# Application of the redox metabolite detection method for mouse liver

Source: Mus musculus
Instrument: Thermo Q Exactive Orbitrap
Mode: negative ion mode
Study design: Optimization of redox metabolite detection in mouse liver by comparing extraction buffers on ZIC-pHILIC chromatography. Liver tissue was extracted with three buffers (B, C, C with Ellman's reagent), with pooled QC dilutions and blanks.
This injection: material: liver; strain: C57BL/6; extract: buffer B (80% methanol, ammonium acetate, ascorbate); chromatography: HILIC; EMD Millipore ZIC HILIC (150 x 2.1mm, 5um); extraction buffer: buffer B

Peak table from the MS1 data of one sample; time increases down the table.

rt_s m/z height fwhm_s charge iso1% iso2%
793 310.878 3.4e4 26 - - -
793 306.898 3.4e4 9 - - -
795 122.968 1.2e5 96 - - -
795 174.955 4.5e4 104 - - -
797 96.978 6.9e4 9 - - -
797 258.921 4.7e4 100 - - -
797 320.896 2.6e4 10 - - -
797 188.955 2.4e4 68 - - -
797 125.900 2.3e4 11 - - -
799 185.118 3.6e4 180 - - -
802 220.937 3.5e4 11 - - -
802 400.869 2.8e4 29 - - -
802 266.151 2.1e4 12 - - -
806 105.936 3.1e4 103 - - -
806 362.855 2.8e4 44 - - -
806 96.985 2.0e4 33 - - -
808 80.965 1.1e5 26 - - -
808 183.968 3.3e4 115 - - -
808 182.010 3.0e4 368 - - -
810 116.035 2.9e4 35 - - -
810 114.020 2.3e4 35 - - -
815 140.036 2.8e4 18 - - -
815 310.903 2.1e4 12 - - -
817 111.045 3.3e4 136 - - -
817 134.973 3.1e4 76 - - -
817 288.887 2.9e4 18 - - -
819 296.883 2.7e4 14 - - -
819 434.844 2.0e4 60 - - -
821 93.001 2.7e4 204 - - -
821 168.013 2.5e4 42 - - -
821 90.028 2.1e4 76 - - -
824 196.936 2.3e4 63 - - -
824 235.905 2.3e4 10 - - -
824 152.927 2.1e4 35 - - -
826 151.051 2.3e4 9 - - -
826 141.020 2.1e4 45 - - -
826 162.093 2.1e4 20 - - -
828 96.977 7.1e4 18 - - -
828 246.930 6.3e4 106 - - -
828 155.947 2.6e4 39 - - -
830 235.954 2.8e4 22 - - -
832 207.139 2.3e4 84 - - -
832 123.009 2.2e4 159 - - -
832 157.051 2.1e4 43 - - -
834 232.925 1.0e5 96 - - -
837 162.961 1.4e5 139 - - -
837 173.958 7.0e4 119 - - -
837 394.852 3.4e4 12 - - -
837 239.140 3.2e4 25 - - -
837 280.905 3.2e4 44 - - -
837 340.204 2.5e4 67 - - -
837 150.938 2.2e4 10 - - -
840 223.134 2.0e4 23 - - -
842 146.102 5.2e4 26 - - -
842 294.135 3.3e4 27 - - -
842 254.221 2.3e4 6 - - -
842 292.891 2.2e4 5 - - -
842 106.041 2.0e4 37 - - -
842 219.066 2.0e4 20 - - -
842 158.976 2.0e4 36 - - -
843 346.056 3.3e4 5 - - -
843 179.056 3.2e4 40 - - -
843 306.985 3.1e4 3 - - -
843 133.014 2.1e4 12 - - -
843 212.075 2.0e4 15 - - -
846 185.091 5.0e4 18 - - -
846 351.010 3.0e4 14 - - -
846 221.182 2.8e4 12 - - -
848 83.014 2.2e4 59 - - -
849 291.055 2.2e4 5 - - -
849 313.186 5.7e4 16 - - -
849 285.038 2.9e4 18 - - -
849 391.003 2.7e4 17 - - -
849 153.113 2.5e4 17 - - -
849 357.027 2.1e4 15 - - -
851 162.958 4.1e4 41 - - -
851 395.969 2.9e4 6 - - -
851 456.974 2.2e4 8 - - -
852 96.978 6.1e4 18 - - -
852 313.931 3.9e4 20 - - -
852 93.019 2.3e4 50 - - -
854 235.954 2.8e4 6 - - -
854 125.061 2.5e4 17 - - -
854 230.076 2.5e4 18 - - -
854 201.113 2.1e4 39 - - -
854 244.167 2.1e4 12 - - -
854 166.958 2.0e4 104 - - -
857 163.113 2.3e4 23 - - -
858 187.061 2.4e4 71 - - -
858 396.961 2.1e4 5 - - -
860 137.967 2.5e4 18 - - -
860 112.999 2.1e4 38 - - -
860 355.188 2.1e4 5 - - -
860 309.174 2.0e4 5 - - -
861 164.955 3.2e4 59 - - -
863 92.025 2.7e4 11 - - -
863 138.942 2.4e4 118 - - -
863 96.009 2.2e4 11 - - -
865 312.914 3.6e4 39 - - -
866 96.978 5.3e4 11 - - -
